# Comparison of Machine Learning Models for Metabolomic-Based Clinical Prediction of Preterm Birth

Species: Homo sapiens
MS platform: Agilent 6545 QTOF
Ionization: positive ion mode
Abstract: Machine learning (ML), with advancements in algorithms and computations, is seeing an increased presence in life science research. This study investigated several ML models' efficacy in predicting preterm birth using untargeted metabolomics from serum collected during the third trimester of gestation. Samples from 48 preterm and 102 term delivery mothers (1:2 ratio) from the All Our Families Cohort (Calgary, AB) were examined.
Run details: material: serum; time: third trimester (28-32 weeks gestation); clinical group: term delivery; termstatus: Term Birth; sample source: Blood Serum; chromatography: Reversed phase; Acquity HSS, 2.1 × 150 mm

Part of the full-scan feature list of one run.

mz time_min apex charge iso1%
385.221 8.12 2.1e3 1 21
199.169 8.12 1.1e3 - -
212.088 8.13 2.0e3 2 25
349.161 8.13 1.3e3 - -
417.244 8.13 1.1e3 - -
402.247 8.13 1.0e3 - -
425.212 8.13 1.3e3 1 23
265.103 8.14 4.4e3 1 12
330.166 8.14 1.4e3 - -
381.150 8.14 3.2e3 - -
286.273 8.14 2.3e3 1 18
267.120 8.14 1.0e3 - -
347.218 8.15 1.2e3 1 28
156.578 8.15 1.1e3 - -
233.114 8.16 3.4e3 1 14
305.171 8.16 1.3e3 - -
369.151 8.17 1.0e3 - -
337.161 8.18 2.0e3 - -
302.304 8.18 1.9e3 1 20
369.223 8.18 4.7e3 1 17
393.187 8.19 2.0e3 1 20
140.068 8.19 1.5e3 - -
171.138 8.19 1.0e3 - -
373.218 8.19 1.1e3 - -
237.145 8.19 1.0e3 - -
224.095 8.19 9.3e2 - -
379.207 8.20 1.8e3 1 16
192.138 8.20 1.5e3 - -
285.064 8.20 1.4e3 - -
257.070 8.20 9.0e2 - -
472.301 8.20 4.9e3 1 24
450.320 8.20 2.4e3 1 27
325.161 8.20 1.1e3 - -
179.143 8.20 1.0e3 - -
230.112 8.20 9.5e2 - -
414.298 8.21 2.0e3 1 28
347.265 8.21 1.7e3 - -
432.309 8.21 1.7e3 1 33
157.083 8.21 1.1e3 - -
330.245 8.21 1.0e3 - -
244.637 8.21 9.6e2 - -
439.192 8.22 1.4e3 1 25
219.135 8.22 1.0e3 - -
320.139 8.22 1.0e3 - -
299.146 8.23 1.9e3 1 24
630.385 8.23 1.2e3 - -
563.375 8.23 3.5e3 - -
608.373 8.23 1.8e3 2 55
255.098 8.24 1.3e3 - -
371.238 8.24 1.1e3 - -
233.151 8.24 7.1e3 1 13
253.140 8.24 1.3e3 - -
240.120 8.25 3.1e3 1 12
248.162 8.25 2.0e3 - -
564.375 8.25 1.2e3 - -
213.148 8.25 9.5e2 - -
586.359 8.25 1.9e3 2 58
176.143 8.25 1.5e3 - -
275.123 8.26 1.2e3 - -
271.187 8.26 9.6e2 - -
387.179 8.27 4.3e3 1 19
404.205 8.27 3.0e3 - -
564.346 8.27 2.1e3 1 25
425.134 8.27 2.1e3 1 24
189.091 8.27 1.5e3 - -
316.187 8.27 9.8e2 - -
321.130 8.28 1.1e3 - -
207.135 8.29 2.3e3 - -
564.848 8.29 1.2e3 - -
405.187 8.29 7.0e3 1 17
295.150 8.29 1.2e3 - -
259.129 8.29 1.1e3 - -
517.842 8.29 9.3e2 - -
335.182 8.30 5.8e3 1 14
262.177 8.30 3.3e3 - -
285.205 8.30 2.1e3 1 20
396.239 8.30 1.1e3 - -
347.181 8.30 9.4e2 - -
542.333 8.30 2.7e3 2 52
303.215 8.31 1.9e3 - -
520.320 8.31 2.7e3 2 50
498.809 8.32 1.3e3 - -
539.855 8.32 9.8e2 - -
126.075 8.33 1.3e3 - -
498.307 8.34 2.7e3 - -
280.188 8.34 1.8e3 - -
220.166 8.34 1.5e3 - -
393.187 8.35 2.0e3 1 18
374.226 8.35 1.1e3 - -
96.960 8.35 1.1e3 - -
105.561 8.35 9.4e2 - -
307.114 8.35 9.1e2 - -
476.796 8.36 1.0e3 2 45
235.130 8.36 9.6e2 - -
254.120 8.37 6.1e3 1 18
681.435 8.37 1.4e3 - -
637.409 8.38 2.2e3 1 32
279.192 8.38 1.6e3 - -
255.156 8.38 3.9e3 1 11
306.190 8.38 1.0e3 - -
369.225 8.39 5.9e3 1 20
351.215 8.39 5.1e3 1 27
204.090 8.39 4.7e3 2 21
386.252 8.39 4.6e3 1 20
759.427 8.39 2.4e3 1 44
224.603 8.39 1.3e3 - -
341.119 8.39 4.5e3 1 13
476.294 8.39 2.2e3 - -
208.064 8.39 9.0e2 - -
333.166 8.40 3.8e3 1 15
593.385 8.40 3.2e3 - -
251.162 8.40 1.7e3 - -
472.302 8.40 4.3e3 1 28
450.320 8.40 4.3e3 1 24
454.281 8.40 1.9e3 2 44
414.298 8.41 1.9e3 1 25
432.309 8.41 1.1e3 - -
93.989 8.41 2.0e3 - -
315.135 8.41 1.2e3 2 30
463.231 8.41 8.9e2 1 32
307.048 8.42 6.1e3 1 14
242.069 8.42 5.1e3 2 26
137.523 8.42 2.7e3 - -
467.166 8.42 7.4e3 1 21
269.171 8.42 5.3e3 1 14
114.502 8.42 2.3e3 - -
121.028 8.42 2.0e3 - -
172.052 8.42 1.6e3 2 28
324.037 8.42 1.5e3 - -
181.038 8.42 1.1e3 2 34
340.022 8.42 1.1e3 - -
549.359 8.43 5.0e3 1 23
531.218 8.43 2.3e3 1 30
275.161 8.44 3.2e3 - -
544.403 8.44 9.9e2 - -
360.177 8.45 1.8e3 - -
209.117 8.45 1.7e3 - -
432.268 8.45 1.3e3 - -
251.127 8.45 3.1e3 1 15
379.207 8.45 2.0e3 1 22
174.559 8.45 1.0e3 - -
334.198 8.46 1.2e3 - -
505.333 8.46 6.3e3 1 20
378.289 8.46 1.3e3 1 24
349.161 8.46 8.9e2 - -
323.145 8.48 2.5e3 1 21
313.176 8.48 9.8e2 - -
343.207 8.49 1.1e3 - -
505.277 8.49 9.0e2 - -
500.377 8.49 1.1e3 1 31
227.211 8.50 3.6e3 1 17
319.150 8.50 8.9e2 - -
277.104 8.51 1.8e3 1 17
462.310 8.51 1.6e3 1 18
195.101 8.51 1.2e3 - -
237.111 8.51 1.2e3 - -
332.315 8.51 1.0e3 - -
295.188 8.51 1.0e3 1 26
171.138 8.52 1.2e3 - -
410.254 8.52 9.9e2 - -
317.171 8.52 9.2e2 - -
153.127 8.53 1.2e3 - -
331.150 8.54 5.1e3 1 17
209.153 8.54 4.0e3 1 14
231.135 8.54 2.3e3 - -
425.183 8.54 1.2e3 - -
456.351 8.54 1.1e3 - -
431.199 8.54 1.1e3 - -
213.096 8.55 4.5e3 2 23
233.609 8.55 1.9e3 2 32
404.262 8.55 1.6e3 1 29
326.195 8.55 9.8e2 - -
284.221 8.55 4.9e3 1 14
122.096 8.55 2.6e3 - -
121.088 8.55 2.6e3 - -
329.207 8.55 9.3e2 - -
297.177 8.56 2.6e3 1 17
303.156 8.57 1.9e3 1 17
186.956 8.59 1.4e3 - -
186.185 8.59 3.5e3 1 12
439.227 8.59 1.4e3 1 26
415.210 8.60 3.9e3 1 23
615.380 8.60 1.5e3 1 31
453.167 8.60 1.5e3 1 31
593.869 8.60 1.2e3 - -
321.166 8.60 1.3e3 - -
207.135 8.61 1.7e3 - -
491.298 8.61 1.1e3 - -
432.236 8.61 1.1e3 1 26
185.153 8.61 9.8e2 - -
305.171 8.61 1.7e3 - -
418.284 8.61 1.4e3 - -
158.962 8.62 5.9e3 - -
395.202 8.62 4.7e3 1 19
195.583 8.62 2.4e3 2 24
615.882 8.62 1.0e3 2 44
237.145 8.62 9.3e2 - -
428.268 8.63 1.4e3 1 44
355.147 8.63 1.2e3 1 20
308.125 8.63 1.1e3 1 34
209.117 8.63 1.0e3 - -
379.208 8.63 1.4e3 - -
315.155 8.63 9.2e2 - -
349.196 8.63 9.0e2 - -
469.286 8.64 1.3e3 - -
307.187 8.64 9.9e2 - -
467.223 8.65 2.7e3 1 27
252.122 8.65 1.8e3 1 19
277.140 8.65 1.5e3 1 19
327.006 8.65 1.8e3 - -
447.273 8.65 1.7e3 2 45
135.080 8.65 1.6e3 - -
251.163 8.66 5.2e3 1 14
348.988 8.66 4.8e3 - -
98.984 8.66 1.7e3 - -
571.354 8.66 1.7e3 1 31
119.085 8.66 1.2e3 - -
273.145 8.66 6.6e3 1 14
350.986 8.66 4.5e3 1 11
289.176 8.66 2.7e3 1 17
445.198 8.66 1.7e3 - -
261.145 8.66 1.5e3 - -
523.301 8.66 1.0e3 1 39
417.223 8.67 2.2e3 1 25
329.004 8.67 2.1e3 - -
165.572 8.67 1.2e3 - -
407.202 8.67 3.3e3 1 21
239.124 8.67 1.8e3 - -
258.278 8.67 1.3e3 - -
212.200 8.67 1.1e3 - -
373.254 8.68 3.4e3 1 17
269.171 8.68 1.5e3 - -
549.842 8.68 9.9e2 - -
571.856 8.68 9.6e2 - -
255.194 8.69 2.0e3 1 21
345.202 8.70 4.8e3 1 19
237.184 8.70 1.2e3 - -
305.207 8.70 9.6e2 - -
257.174 8.71 2.1e3 - -
271.189 8.71 1.4e3 - -
164.077 8.71 1.3e3 - -
184.591 8.71 1.2e3 2 33
214.126 8.71 1.1e3 - -
371.325 8.71 2.2e3 1 28
343.246 8.72 7.3e3 1 18
361.257 8.72 7.0e3 1 19
517.275 8.72 1.9e3 1 29
200.106 8.72 2.5e3 2 25
265.140 8.74 4.3e3 1 14
425.260 8.74 2.0e3 2 44
403.247 8.75 2.7e3 2 33
527.328 8.75 1.9e3 1 23
324.216 8.75 9.1e2 - -
221.150 8.75 5.0e3 - -
363.176 8.75 3.2e3 1 20
186.185 8.75 1.0e3 - -
235.166 8.76 2.6e3 1 17
195.583 8.76 1.5e3 - -
739.479 8.77 1.5e3 - -
527.829 8.77 8.9e2 - -
505.816 8.77 8.8e2 2 39
379.171 8.78 1.8e3 1 23
237.145 8.78 1.1e3 - -
621.416 8.79 2.5e3 - -
468.306 8.81 3.8e3 1 21
412.320 8.81 3.6e3 1 23
381.234 8.81 2.1e3 2 41
351.214 8.81 1.7e3 1 28
407.181 8.81 1.6e3 1 27
295.152 8.81 1.1e3 - -
376.258 8.81 8.9e2 - -
369.226 8.81 5.7e3 1 18
224.603 8.81 1.8e3 2 31
490.289 8.81 1.6e3 - -
313.165 8.81 1.3e3 - -
253.631 8.81 1.1e3 - -
386.252 8.82 3.1e3 1 24
759.427 8.82 1.9e3 1 39
393.284 8.82 1.3e3 - -
283.129 8.83 2.6e3 1 17
163.585 8.83 3.0e3 2 19
331.141 8.83 1.2e3 - -
453.244 8.83 1.1e3 - -
279.156 8.84 1.5e3 1 23
269.171 8.84 1.1e3 - -
777.393 8.85 3.2e3 1 35
695.453 8.85 3.1e3 1 31
335.145 8.85 2.5e3 - -
233.587 8.85 2.4e3 2 25
483.302 8.85 1.3e3 - -
254.100 8.85 1.2e3 2 29
172.169 8.86 2.4e3 1 17
339.213 8.86 2.0e3 1 19
823.376 8.86 1.7e3 1 46
181.075 8.86 1.3e3 - -
404.218 8.86 1.1e3 - -
795.358 8.86 9.9e2 1 46
160.562 8.86 2.3e3 2 21
453.206 8.88 1.8e3 - -
241.142 8.88 9.2e2 - -
651.427 8.89 4.6e3 1 30
461.288 8.89 9.0e2 2 54
564.346 8.91 8.8e2 2 69
449.213 8.91 1.1e3 1 25
347.181 8.91 9.4e2 - -
319.188 8.92 2.0e3 - -
335.182 8.92 1.8e3 1 23
294.205 8.92 1.5e3 - -
296.161 8.92 1.3e3 - -
646.471 8.92 1.0e3 - -
359.218 8.93 2.4e3 1 24
251.198 8.93 1.4e3 - -
252.194 8.93 8.8e2 - -
285.106 8.93 4.8e3 1 12
501.176 8.93 1.5e3 1 20
247.129 8.93 1.3e3 - -
602.445 8.93 1.3e3 1 33
569.327 8.93 1.0e3 1 41
273.143 8.93 1.0e3 - -
257.114 8.93 9.3e2 - -
327.192 8.94 2.2e3 1 22
267.155 8.94 1.8e3 - -
220.934 8.94 1.0e3 - -
285.147 8.94 1.0e3 - -
411.205 8.94 6.4e3 1 19
289.137 8.94 5.2e3 1 14
353.132 8.94 3.2e3 1 15
90.976 8.94 2.6e3 - -
197.084 8.94 2.5e3 1 11
297.109 8.94 2.2e3 1 22
107.967 8.94 1.4e3 - -
243.090 8.94 1.1e3 - -
396.240 8.94 1.0e3 - -
357.125 8.94 9.3e2 - -
333.059 8.94 9.3e2 - -
284.116 8.94 9.2e2 - -
226.951 8.95 7.5e3 - -
607.401 8.95 6.0e3 1 27
331.150 8.95 5.2e3 1 17
299.080 8.95 2.7e3 1 16
238.110 8.95 2.5e3 - -
271.086 8.95 2.4e3 1 16
203.102 8.95 1.6e3 - -
288.920 8.95 1.1e3 - -
644.401 8.95 9.0e2 - -
365.192 8.95 8.8e2 - -
244.128 8.96 1.6e3 - -
278.208 8.96 2.9e3 1 20
341.132 8.96 1.3e3 - -
425.250 8.96 1.2e3 1 40
447.195 8.96 9.0e2 - -
324.149 8.97 6.8e3 - -
497.271 8.97 4.8e3 1 21
357.202 8.97 2.0e3 1 21
297.145 8.97 6.4e3 1 16
235.166 8.97 3.1e3 1 13
319.150 8.97 2.2e3 1 21
249.182 8.97 1.0e3 - -
287.159 8.97 8.8e2 - -
465.207 8.98 2.5e3 1 23
191.179 8.98 1.8e3 - -
318.190 8.98 1.8e3 - -
540.304 8.98 8.9e2 1 39
209.189 8.98 4.3e3 1 16
518.324 8.98 1.5e3 - -
505.178 8.98 9.8e2 1 27
274.179 8.99 1.3e3 - -
119.085 8.99 5.0e3 1 9
227.082 9.00 3.3e3 2 31
846.440 9.00 2.6e3 1 46
520.321 9.00 1.6e3 1 23
135.080 9.00 1.4e3 - -
247.596 9.00 1.3e3 - -
91.054 9.00 1.3e3 - -
253.631 9.00 7.0e3 2 24
234.148 9.00 3.0e3 - -
622.388 9.00 1.0e3 1 34
460.267 9.01 5.0e3 1 30
281.137 9.01 1.6e3 - -
285.203 9.02 2.1e3 1 16
363.176 9.02 1.3e3 1 23
495.829 9.02 1.1e3 - -
520.822 9.02 9.9e2 - -
295.189 9.03 1.2e3 - -
498.307 9.03 2.3e3 2 51
558.419 9.03 1.5e3 - -
600.375 9.03 1.3e3 - -
393.221 9.04 7.0e3 1 17
186.185 9.04 5.1e3 1 13
564.304 9.04 1.4e3 1 30
290.638 9.04 1.0e3 2 47
759.425 9.04 1.0e3 1 42
542.324 9.05 4.5e3 1 24
564.377 9.05 1.8e3 - -
310.234 9.05 1.4e3 - -
224.603 9.05 2.1e3 2 36
473.816 9.06 1.5e3 - -
204.090 9.06 1.1e3 - -
212.200 9.07 4.2e3 1 12
239.161 9.07 1.9e3 - -
